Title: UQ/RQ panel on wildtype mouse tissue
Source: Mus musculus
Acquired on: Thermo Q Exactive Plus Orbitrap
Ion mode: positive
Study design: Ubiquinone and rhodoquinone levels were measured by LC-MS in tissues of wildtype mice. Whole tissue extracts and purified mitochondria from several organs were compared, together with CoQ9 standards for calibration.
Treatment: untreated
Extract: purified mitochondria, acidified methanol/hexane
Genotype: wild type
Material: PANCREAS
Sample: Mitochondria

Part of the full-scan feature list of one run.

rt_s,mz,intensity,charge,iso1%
658,820.590,2.7e4,-,-
658,865.527,2.9e4,-,-
659,835.610,2.5e4,-,-
659,866.492,2.5e4,-,-
659,890.605,2.5e4,-,-
659,897.480,3.7e4,-,-
659,872.584,2.5e4,-,-
659,848.467,2.8e4,-,-
660,915.435,3.2e4,-,-
660,945.483,7.3e4,-,-
660,884.501,3.9e4,-,-
660,928.587,3.7e4,-,-
660,875.730,2.5e4,-,-
660,846.462,4.7e4,-,-
660,815.705,5.7e4,-,-
660,946.478,3.9e4,-,-
660,844.477,2.8e4,-,-
660,863.542,4.9e4,-,-
660,932.506,2.3e4,-,-
661,916.437,2.7e4,-,-
661,868.477,2.4e4,-,-
661,928.616,3.6e4,-,-
661,898.471,3.4e4,-,-
661,828.514,2.5e4,-,-
661,847.464,3.1e4,-,-
661,914.430,2.6e4,-,-
661,931.506,2.8e4,-,-
662,765.630,3.9e4,-,-
662,835.616,2.4e4,-,-
662,914.433,2.3e4,-,-
662,815.703,6.2e4,-,-
662,718.566,3.7e4,-,-
662,749.544,3.5e4,-,-
662,865.514,3.1e4,-,-
662,947.491,2.5e4,-,-
663,878.553,3.4e4,-,-
663,907.628,3.0e4,-,-
663,830.572,2.5e4,-,-
663,890.614,3.0e4,-,-
663,850.546,2.4e4,-,-
663,928.587,3.8e4,-,-
663,907.599,3.5e4,-,-
663,846.485,2.9e4,-,-
663,912.583,2.6e4,-,-
664,898.468,2.7e4,-,-
665,850.555,2.7e4,-,-
665,865.529,2.6e4,-,-
665,708.500,3.1e4,-,-
665,816.683,5.4e4,-,-
665,926.541,4.0e4,-,-
665,718.561,3.7e4,-,-
665,830.573,2.3e4,-,-
665,765.628,3.9e4,-,-
665,907.627,3.1e4,-,-
666,880.511,4.7e4,-,-
666,817.571,2.4e4,-,-
666,898.479,2.7e4,-,-
666,772.614,3.7e4,-,-
667,726.534,2.4e4,-,-
667,828.522,3.9e4,-,-
667,928.611,3.7e4,-,-
667,884.530,2.9e4,-,-
667,773.602,2.3e4,-,-
667,880.485,4.8e4,-,-
668,864.550,2.9e4,-,-
668,898.471,2.8e4,-,-
668,815.550,2.4e4,-,-
668,878.542,4.1e4,-,-
668,883.491,2.5e4,-,-
669,927.531,2.9e4,-,-
669,892.473,5.8e4,-,-
669,873.574,3.4e4,-,-
669,926.523,5.5e4,-,-
670,802.645,3.6e4,-,-
670,931.514,3.4e4,-,-
670,820.582,2.5e4,-,-
670,890.635,3.1e4,-,-
670,718.565,3.7e4,-,-
671,928.585,3.7e4,-,-
671,749.546,2.9e4,-,-
671,927.516,2.4e4,-,-
671,872.572,5.0e4,1,72
671,776.556,3.8e4,-,-
671,864.554,3.2e4,1,85
671,892.474,5.7e4,-,-
671,834.249,2.8e4,-,-
671,835.600,2.6e4,-,-
671,753.559,2.3e4,-,-
672,816.695,4.9e4,-,-
672,828.519,4.2e4,-,-
672,830.559,2.4e4,-,-
672,777.565,2.4e4,-,-
672,837.427,3.7e4,-,-
672,820.600,2.4e4,-,-
673,776.566,4.1e4,-,-
673,850.553,2.8e4,1,71
673,817.678,2.6e4,-,-
673,820.592,2.9e4,-,-
673,765.608,2.8e4,-,-
673,828.508,3.6e4,-,-
674,802.646,3.9e4,-,-
674,837.428,3.6e4,-,-
674,927.519,2.6e4,-,-
674,816.691,5.4e4,-,-
674,830.566,2.4e4,-,-
674,749.595,3.6e4,-,-
674,883.493,2.5e4,-,-
674,834.251,2.5e4,-,-
674,932.504,2.3e4,-,-
674,718.558,3.6e4,-,-
675,772.608,4.7e4,-,-
675,837.427,3.7e4,-,-
675,890.605,3.1e4,-,-
675,776.558,4.2e4,-,-
675,898.490,2.6e4,-,-
676,850.559,2.8e4,-,-
676,875.733,2.4e4,-,-
676,928.613,3.8e4,-,-
676,772.611,4.5e4,-,-
677,749.544,3.0e4,-,-
677,836.416,4.8e4,-,-
677,718.566,3.5e4,-,-
677,832.594,3.5e4,-,-
677,883.498,2.5e4,-,-
677,753.561,2.4e4,-,-
678,831.560,2.7e4,-,-
678,772.605,5.7e4,1,49
678,882.480,3.8e4,-,-
678,771.591,2.7e4,-,-
679,776.577,3.9e4,-,-
679,708.501,3.2e4,-,-
679,864.558,3.6e4,-,-
679,834.244,2.5e4,-,-
679,880.485,5.1e4,-,-
679,828.519,4.0e4,-,-
679,880.512,4.9e4,-,-
680,928.585,3.2e4,-,-
680,931.516,3.3e4,-,-
680,883.490,2.5e4,-,-
681,873.573,2.7e4,-,-
681,878.535,4.4e4,-,-
681,926.538,4.3e4,-,-
681,850.558,2.9e4,-,-
681,835.617,2.5e4,-,-
682,816.694,5.5e4,-,-
682,892.474,4.9e4,-,-
682,864.555,2.8e4,-,-
682,817.663,2.4e4,-,-
682,896.485,2.4e4,-,-
682,776.550,3.6e4,-,-
682,820.590,2.6e4,-,-
682,815.551,2.4e4,-,-
683,718.564,3.8e4,-,-
683,865.572,2.3e4,-,-
683,883.492,2.5e4,-,-
684,892.457,4.0e4,-,-
684,828.510,2.8e4,-,-
685,929.606,2.6e4,-,-
686,816.693,5.1e4,-,-
686,878.537,4.0e4,-,-
686,777.558,2.4e4,-,-
686,773.613,2.3e4,-,-
686,837.427,3.7e4,-,-
686,850.568,2.7e4,1,53
686,817.674,2.5e4,-,-
687,817.561,2.5e4,-,-
687,776.567,3.6e4,-,-
687,890.602,2.6e4,-,-
687,864.559,3.0e4,-,-
688,817.680,2.8e4,-,-
688,820.598,2.6e4,-,-
688,880.512,4.6e4,-,-
688,896.472,2.4e4,-,-
689,850.568,2.6e4,-,-
